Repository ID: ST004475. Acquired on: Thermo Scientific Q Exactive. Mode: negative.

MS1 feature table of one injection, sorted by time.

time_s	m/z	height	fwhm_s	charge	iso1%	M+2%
87	174.861	6.2e4	7	-	-	-
87	223.849	5.9e4	16	-	-	-
87	178.978	4.7e4	13	-	-	-
87	152.047	4.0e4	19	-	-	-
87	225.026	3.6e5	12	-	-	-
87	168.832	3.6e5	7	-	-	-
87	171.832	3.5e5	17	-	-	-
87	192.049	1.6e5	5	-	-	-
87	168.914	1.4e5	16	-	-	-
87	138.890	1.2e5	6	-	-	-
87	227.023	1.1e5	10	-	-	-
87	176.981	1.1e5	17	-	-	-
87	159.905	1.1e5	5	-	-	-
87	210.842	8.4e4	11	-	-	-
87	162.906	7.0e4	10	-	-	-
87	817.579	6.6e4	16	-	-	-
87	182.046	6.5e4	19	-	-	-
87	545.068	5.9e4	3	-	-	-
87	369.068	5.7e4	2	-	-	-
87	254.939	5.3e4	17	-	-	-
88	198.954	2.7e5	19	-	-	-
88	128.892	1.9e5	22	-	-	-
88	152.937	8.7e4	6	-	-	-
88	276.978	5.1e4	14	-	-	-
88	261.134	4.0e4	3	-	-	-
88	130.889	2.2e5	18	-	-	-
88	144.870	1.5e5	24	-	-	-
88	152.884	1.1e5	18	-	-	-
88	130.957	9.7e4	12	-	-	-
88	86.025	5.2e4	24	-	-	-
88	817.534	5.1e4	13	-	-	-
88	157.872	4.0e4	4	-	-	-
89	252.941	1.3e5	17	-	-	-
89	170.911	7.9e4	17	-	-	-
89	154.881	5.1e4	13	-	-	-
89	144.992	5.0e4	10	-	-	-
89	130.996	2.3e5	15	-	-	-
89	173.004	8.0e4	14	-	-	-
89	136.017	6.9e4	52	-	-	-
89	194.906	4.7e4	16	-	-	-
89	197.118	3.7e4	3	-	-	-
89	186.958	3.7e4	3	-	-	-
89	139.040	3.6e4	18	-	-	-
89	197.082	3.5e4	17	-	-	-
90	132.946	6.6e4	16	-	-	-
90	187.134	4.6e4	12	-	-	-
90	317.059	3.8e4	3	-	-	-
90	203.056	3.7e4	5	-	-	-
90	128.933	3.6e4	12	-	-	-
91	195.724	1.1e5	6	-	-	-
91	199.715	6.7e4	13	-	-	-
91	134.845	6.5e4	9	-	-	-
91	185.155	4.3e4	38	-	-	-
91	185.045	3.7e4	5	-	-	-
91	251.945	3.7e4	10	-	-	-
91	100.934	3.7e4	12	-	-	-
91	155.046	3.4e4	16	-	-	-
92	151.061	4.2e4	17	-	-	-
92	161.082	3.9e4	4	-	-	-
92	157.872	3.6e4	4	-	-	-
92	96.009	3.3e4	12	-	-	-
92	165.041	3.4e5	8	-	-	-
92	146.867	1.5e5	23	-	-	-
93	197.720	1.4e5	6	-	-	-
93	132.886	7.7e4	20	-	-	-
93	193.108	5.0e4	26	-	-	-
94	816.531	1.0e5	19	-	-	-
94	130.944	5.5e4	11	-	-	-
94	139.998	5.0e4	7	-	-	-
94	818.527	3.4e4	8	-	-	-
94	197.958	7.1e4	15	-	-	-
94	158.871	4.6e4	15	-	-	-
94	142.991	3.7e4	7	-	-	-
95	116.935	4.0e4	5	-	-	-
95	219.007	3.3e4	6	-	-	-
95	169.017	7.1e4	25	-	-	-
95	792.531	4.3e4	12	-	-	-
97	84.951	6.6e4	20	-	-	-
97	242.122	3.1e4	18	-	-	-
97	141.070	2.2e5	6	-	-	-
97	110.976	8.1e4	19	-	-	-
97	148.864	5.2e4	19	-	-	-
98	140.963	2.5e5	7	-	-	-
98	197.718	1.0e5	7	-	-	-
100	197.720	8.7e4	5	-	-	-
100	195.724	7.2e4	5	-	-	-
100	129.006	7.5e4	30	-	-	-
101	197.898	6.9e4	18	-	-	-
101	195.900	5.7e4	18	-	-	-
101	160.778	5.1e4	5	-	-	-
101	162.773	4.5e4	5	-	-	-
101	160.908	4.3e4	8	-	-	-
101	162.907	3.8e4	15	-	-	-
101	120.988	3.7e4	5	-	-	-
101	93.021	3.2e4	20	-	-	-
101	218.965	3.1e4	16	-	-	-
103	82.030	7.7e4	50	-	-	-
107	269.838	3.7e4	14	-	-	-
108	271.835	4.3e4	13	-	-	-
109	259.816	2.5e5	9	-	-	-
109	219.845	1.3e5	9	-	-	-
109	87.973	6.3e4	14	-	-	-
109	301.826	4.0e4	9	-	-	-
109	258.819	4.2e4	8	-	-	-
109	216.981	3.6e4	10	-	-	-
110	253.827	4.4e4	9	-	-	-
110	106.041	1.2e5	16	-	-	-
110	221.842	8.1e4	10	-	-	-
110	197.720	6.0e4	4	-	-	-
110	261.813	3.7e4	7	-	-	-
110	121.073	3.2e4	7	-	-	-
111	193.979	9.2e4	12	-	-	-
111	256.822	4.5e4	9	-	-	-
111	299.829	3.9e4	14	-	-	-
112	140.976	1.6e5	11	-	-	-
112	177.845	8.3e4	10	-	-	-
112	197.973	5.3e4	12	-	-	-
112	144.970	5.3e4	11	-	-	-
112	263.852	3.6e4	9	-	-	-
112	195.976	1.2e5	12	-	-	-
112	89.970	5.7e4	11	-	-	-
112	181.135	5.7e4	10	-	-	-
113	186.104	3.1e5	17	1	12	-
113	142.973	1.5e5	13	-	-	-
113	459.327	1.2e5	9	1	34	-
113	218.031	6.6e4	9	-	-	-
113	200.961	6.0e4	14	-	-	-
113	519.348	5.3e4	3	-	-	-
113	219.027	5.0e4	15	-	-	-
113	206.942	4.9e4	11	-	-	-
113	116.004	4.5e4	9	-	-	-
113	158.072	3.7e4	8	-	-	-
113	105.046	3.3e4	17	-	-	-
114	160.936	3.6e5	19	-	-	-
114	301.217	1.4e5	4	-	-	-
114	215.051	1.0e5	10	-	-	-
114	146.966	9.7e4	2	-	-	-
114	339.200	4.5e4	12	-	-	-
114	208.986	3.6e5	4	-	-	-
114	126.905	2.9e5	6	-	-	-
114	297.153	2.8e5	6	1	16	30
114	139.998	2.5e5	4	-	-	-
114	299.202	2.2e5	3	-	-	-
114	113.061	1.8e5	6	-	-	-
114	159.939	1.1e5	15	-	-	-
114	94.965	9.8e4	11	-	-	-
114	295.264	7.6e4	4	-	-	-
114	473.216	7.4e4	3	-	-	-
114	196.011	7.3e4	3	-	-	-
114	161.936	4.4e4	13	-	-	-
115	180.034	3.5e5	2	-	-	-
115	221.155	3.4e5	2	-	-	-
115	265.075	3.4e5	3	-	-	-
115	271.228	3.3e5	2	-	-	-
115	205.035	2.9e5	2	-	-	-
115	269.212	2.8e5	3	-	-	-
115	273.135	2.8e5	3	-	-	-
115	341.138	2.6e5	2	-	-	-
115	365.247	2.5e5	3	1	19	31
115	213.150	2.4e5	3	-	-	-
115	105.017	2.4e5	5	-	-	-
115	241.073	2.4e5	3	-	-	-
115	281.249	2.3e5	3	-	-	-
115	299.127	2.3e5	2	-	-	-
115	123.057	2.2e5	4	-	-	-
115	129.020	2.0e5	3	-	-	-
115	199.170	2.0e5	5	-	-	-
115	253.145	1.6e5	2	-	-	-
115	430.390	1.6e5	2	-	-	-
115	399.179	1.4e5	2	-	-	-
115	353.138	1.3e5	3	-	-	-
115	333.192	1.3e5	2	-	-	-
115	269.140	1.2e5	2	-	-	-
115	415.174	1.2e5	2	-	-	-
115	104.021	1.1e5	5	-	-	-
115	299.259	1.1e5	2	-	-	-
115	397.164	1.1e5	2	-	-	-
115	184.098	1.1e5	4	-	-	-
115	411.179	1.0e5	3	-	-	-
115	442.144	9.3e4	2	-	-	-
115	257.140	9.2e4	2	-	-	-
115	375.203	9.0e4	3	-	-	-
115	402.359	8.9e4	2	-	-	-
115	287.150	8.7e4	2	-	-	-
115	393.278	8.5e4	3	-	-	-
115	313.239	8.5e4	2	-	-	-
115	279.233	7.7e4	4	-	-	-
115	455.205	7.4e4	2	-	-	-
115	227.202	7.4e4	7	-	-	-
115	303.145	6.6e4	2	-	-	-
115	241.218	6.6e4	4	-	-	-
115	173.004	6.4e4	4	-	-	-
115	361.187	5.9e4	4	-	-	-
115	227.165	5.9e4	2	-	-	-
115	239.129	5.9e4	3	-	-	-
115	253.217	5.7e4	5	-	-	-
115	245.139	5.5e4	2	-	-	-
115	275.046	5.5e4	2	-	-	-
115	269.249	4.7e4	5	-	-	-
115	363.203	4.2e4	6	-	-	-
115	261.134	4.1e4	7	-	-	-
115	213.186	4.0e4	12	-	-	-
115	153.092	3.8e4	10	-	-	-
115	558.333	3.6e5	3	1	31	28
115	259.119	3.4e5	2	-	-	-
115	95.025	3.2e5	3	-	-	-
115	602.346	3.1e5	3	1	27	-
115	187.098	2.9e5	3	-	-	-
115	840.576	2.5e5	3	1	44	-
115	480.310	2.5e5	2	-	-	-
115	347.153	2.5e5	2	-	-	-
115	215.092	2.3e5	3	-	-	-
115	333.092	2.3e5	2	-	-	-
115	334.056	2.2e5	2	-	-	-
115	578.302	2.2e5	3	1	36	36
115	578.346	2.0e5	2	1	27	-
115	192.049	1.9e5	2	-	-	-
115	317.161	1.8e5	3	-	-	-
115	356.104	1.8e5	2	-	-	-
115	816.531	1.8e5	3	1	44	21
115	319.176	1.6e5	4	-	-	-
115	163.077	1.6e5	2	-	-	-
115	331.176	1.5e5	3	-	-	-
115	554.302	1.5e5	3	-	-	-
115	512.269	1.4e5	2	-	-	-
115	201.113	1.3e5	3	-	-	-
115	452.278	1.2e5	2	-	-	-
115	599.320	1.2e5	2	-	-	-
115	307.140	1.2e5	2	-	-	-
115	333.156	1.2e5	3	-	-	-
115	172.098	1.1e5	6	-	-	-
115	229.108	1.1e5	2	-	-	-
115	315.145	1.1e5	3	-	-	-
115	816.575	1.0e5	3	-	-	-
115	347.171	1.0e5	3	-	-	-
115	243.124	1.0e5	3	-	-	-
115	580.362	1.0e5	2	-	-	-
115	271.119	9.7e4	2	-	-	-
115	277.129	9.6e4	3	-	-	-
115	391.198	9.6e4	2	-	-	-
115	275.114	9.3e4	2	-	-	-
115	433.236	9.2e4	2	-	-	-
115	301.166	9.2e4	2	-	-	-
115	365.182	8.9e4	2	-	-	-
115	405.213	7.9e4	3	-	-	-
115	335.171	7.9e4	2	-	-	-
115	229.145	7.7e4	2	-	-	-
115	315.182	7.7e4	2	-	-	-
115	339.145	7.7e4	2	-	-	-
115	217.108	7.7e4	2	-	-	-
115	137.072	7.7e4	3	-	-	-
115	275.150	7.6e4	4	-	-	-
115	289.130	7.4e4	2	-	-	-
115	227.129	7.1e4	4	-	-	-
115	164.035	7.1e4	4	-	-	-
115	792.531	7.0e4	3	-	-	-
115	231.087	7.0e4	2	-	-	-
115	188.035	7.0e4	4	-	-	-
115	556.317	6.8e4	2	-	-	-
115	345.192	6.5e4	4	-	-	-
115	500.278	6.5e4	2	-	-	-
115	307.113	6.1e4	3	-	-	-
115	595.288	5.8e4	2	-	-	-
115	410.201	5.6e4	2	-	-	-
115	187.134	5.4e4	5	-	-	-
115	245.103	5.3e4	6	-	-	-
115	147.066	5.0e4	3	-	-	-
115	291.145	4.9e4	12	-	-	-
115	349.187	4.8e4	2	-	-	-
115	133.992	4.7e4	2	-	-	-
115	864.575	4.6e4	4	-	-	-
115	142.925	4.1e4	14	-	-	-
115	154.051	3.9e4	5	-	-	-
115	321.155	3.8e4	5	-	-	-
115	170.082	3.8e4	7	-	-	-
115	840.532	3.7e4	2	-	-	-
116	264.009	1.8e5	2	-	-	-
116	305.161	1.5e5	4	-	-	-
116	140.964	1.2e5	4	-	-	-
116	247.990	8.3e4	2	-	-	-
116	129.092	7.5e4	37	-	-	-
116	187.061	6.9e4	5	-	-	-
116	173.045	5.5e4	7	-	-	-
116	161.046	4.8e4	4	-	-	-
116	172.040	4.2e4	3	-	-	-
116	325.129	4.1e4	2	-	-	-
116	175.061	3.9e4	6	-	-	-
116	177.077	3.8e4	3	-	-	-
116	167.035	3.3e4	11	-	-	-
117	164.838	1.6e5	12	-	-	-
117	192.067	9.8e4	11	-	-	-
117	168.832	7.0e4	14	-	-	-
117	173.829	5.9e4	8	-	-	-
117	165.837	5.2e4	14	-	-	-
117	166.835	2.1e5	11	-	-	-
118	122.037	7.8e4	4	-	-	-
118	204.942	4.5e4	22	-	-	-
118	166.027	4.0e4	2	-	-	-
118	179.860	3.3e4	12	-	-	-
118	135.895	2.6e5	15	-	-	-
118	130.017	5.8e4	15	-	-	-
118	132.946	5.6e4	22	-	-	-
118	120.987	4.5e4	26	-	-	-
118	139.020	3.4e4	18	-	-	-
119	153.869	2.9e5	16	-	-	-
119	234.976	6.7e4	15	-	-	-
119	174.861	5.8e4	16	-	-	-
119	178.859	5.2e4	9	-	-	-
119	157.863	3.6e4	12	-	-	-
119	218.993	3.6e4	11	-	-	-
119	127.997	3.3e4	14	-	-	-
120	201.025	3.0e5	20	1	12	14
120	155.866	1.9e5	16	-	-	-
120	140.963	1.5e5	5	-	-	-
120	150.887	4.2e4	14	-	-	-
120	223.020	7.3e4	11	-	-	-
120	196.811	5.5e4	12	-	-	-
120	156.866	4.0e4	14	-	-	-
121	158.847	1.4e5	17	-	-	-
121	209.949	1.0e5	6	-	-	-
121	198.808	7.0e4	13	-	-	-
121	159.905	7.0e4	9	-	-	-
121	146.966	3.6e4	11	-	-	-
122	182.930	3.6e5	8	1	13	41
122	141.070	1.6e5	9	-	-	-
122	179.038	9.9e4	24	-	-	-
122	148.028	5.4e4	11	-	-	-
122	177.860	5.3e4	16	-	-	-
122	138.860	4.2e4	20	-	-	-
122	120.038	3.8e4	18	-	-	-
122	125.899	2.2e5	17	-	-	-
122	131.014	7.8e4	15	-	-	-
122	161.842	5.9e4	16	-	-	-
123	176.961	1.2e5	40	-	-	-
123	127.897	1.1e5	16	-	-	-
123	231.077	7.6e4	10	-	-	-
123	152.884	4.8e4	14	-	-	-
124	125.900	3.0e5	16	-	-	-
125	174.964	3.3e5	53	-	-	-
125	130.889	1.5e5	28	-	-	-
125	173.968	9.0e4	19	-	-	-
125	180.860	8.2e4	17	-	-	-
125	216.981	6.1e4	19	-	-	-
125	199.964	3.1e4	18	-	-	-
127	156.001	4.1e4	24	-	-	-
127	71.014	1.8e5	21	-	-	-
127	140.964	1.1e5	6	-	-	-
127	141.071	1.0e5	8	-	-	-
128	178.051	3.3e5	12	1	10	-
128	464.301	4.0e4	9	-	-	-
132	164.984	8.6e4	38	-	-	-
132	146.028	4.8e4	19	-	-	-
134	207.994	4.4e4	29	-	-	-
134	208.991	5.8e4	38	-	-	-
134	148.864	3.4e4	38	-	-	-
135	166.018	8.5e4	23	-	-	-
137	168.914	6.1e4	39	-	-	-
137	141.071	5.1e4	7	-	-	-
138	108.902	7.7e4	40	-	-	-
139	286.968	4.3e4	26	-	-	-
139	242.961	5.4e4	27	-	-	-
144	70.927	3.2e4	12	-	-	-
145	198.934	4.9e4	20	-	-	-
145	123.949	2.7e5	14	-	-	-
145	237.003	4.6e4	16	-	-	-
146	127.944	8.7e4	13	-	-	-
146	224.007	7.0e4	15	-	-	-
146	498.325	4.2e4	10	-	-	-
147	74.940	2.9e5	14	-	-	-
147	329.483	2.6e5	11	-	-	-
147	330.481	2.1e5	11	-	-	-
147	199.970	1.6e5	11	-	-	-
147	248.979	1.5e5	11	-	-	-
147	106.923	1.4e5	12	-	-	-
147	355.985	1.2e5	9	-	-	-
147	91.967	1.1e5	11	-	-	-
147	250.976	9.3e4	11	-	-	-
147	332.479	7.1e4	10	-	-	-
147	357.982	6.7e4	10	-	-	-
147	299.986	5.5e4	11	-	-	-
147	169.007	5.2e4	14	-	-	-
147	499.656	4.7e4	8	-	-	-
147	353.987	4.5e4	9	-	-	-
147	178.950	4.3e4	15	-	-	-
147	515.992	4.2e4	9	1	33	-
147	497.659	3.8e4	9	-	-	-
147	383.485	3.6e4	8	-	-	-
147	382.486	3.4e4	10	-	-	-
147	490.489	3.2e4	10	-	-	-
147	489.491	3.1e4	11	-	-	-
147	125.946	2.6e5	13	-	-	-
147	328.484	2.3e5	11	-	-	-
147	301.983	1.4e5	11	-	-	-
147	108.920	1.4e5	12	-	-	-
147	356.983	1.3e5	10	-	-	-
147	462.990	1.2e5	11	1	32	73
147	116.004	1.2e5	16	-	-	-
147	327.486	1.2e5	11	-	-	-
147	354.986	1.2e5	10	-	-	-
147	303.980	1.1e5	12	-	-	-
